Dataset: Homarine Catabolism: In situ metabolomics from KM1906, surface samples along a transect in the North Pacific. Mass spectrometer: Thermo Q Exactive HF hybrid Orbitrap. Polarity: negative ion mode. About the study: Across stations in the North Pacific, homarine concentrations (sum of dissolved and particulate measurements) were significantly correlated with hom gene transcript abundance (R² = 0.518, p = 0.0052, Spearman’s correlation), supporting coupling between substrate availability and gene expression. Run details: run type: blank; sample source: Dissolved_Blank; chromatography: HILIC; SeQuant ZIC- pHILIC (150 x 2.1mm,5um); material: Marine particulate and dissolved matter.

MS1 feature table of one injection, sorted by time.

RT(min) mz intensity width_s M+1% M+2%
2.00 242.176 1.4e5 8 - -
2.00 169.098 7.4e4 9 - -
2.00 122.071 6.2e4 9 - -
2.00 137.035 5.7e4 16 - -
2.01 200.986 6.8e4 6 - -
2.01 111.019 6.3e4 6 - -
2.03 184.991 1.6e5 6 - -
2.03 150.049 8.1e4 6 - -
2.04 230.013 1.5e5 7 - -
2.04 112.039 8.7e4 6 - -
2.07 450.950 2.2e5 9 - -
2.09 260.982 1.1e5 9 - -
2.09 217.042 1.1e5 5 - -
2.09 127.039 6.5e4 11 - -
2.11 220.989 1.9e5 8 - -
2.11 220.976 1.9e5 5 - -
2.11 154.087 1.4e5 27 - -
2.11 457.075 1.3e5 5 - -
2.11 284.268 1.2e5 15 - -
2.11 150.001 7.1e4 6 - -
2.12 88.039 1.1e5 16 - -
2.12 135.970 1.1e5 19 - -
2.12 155.988 9.0e4 4 - -
2.12 554.923 8.4e4 6 - -
2.14 166.014 2.7e5 6 - -
2.14 193.050 1.3e5 6 - -
2.14 227.093 1.3e5 25 - -
2.14 99.044 7.3e4 12 - -
2.14 249.970 7.1e4 21 - -
2.14 394.954 7.1e4 6 - -
2.15 85.028 2.7e5 41 - -
2.15 129.055 1.8e5 14 - -
2.15 113.060 7.8e4 22 - -
2.15 206.163 7.0e4 11 - -
2.15 96.008 6.2e4 13 - -
2.17 149.060 1.1e5 13 - -
2.17 187.097 1.1e5 12 - -
2.17 234.023 1.0e5 5 - -
2.17 169.098 7.6e4 7 - -
2.17 237.077 7.0e4 4 - -
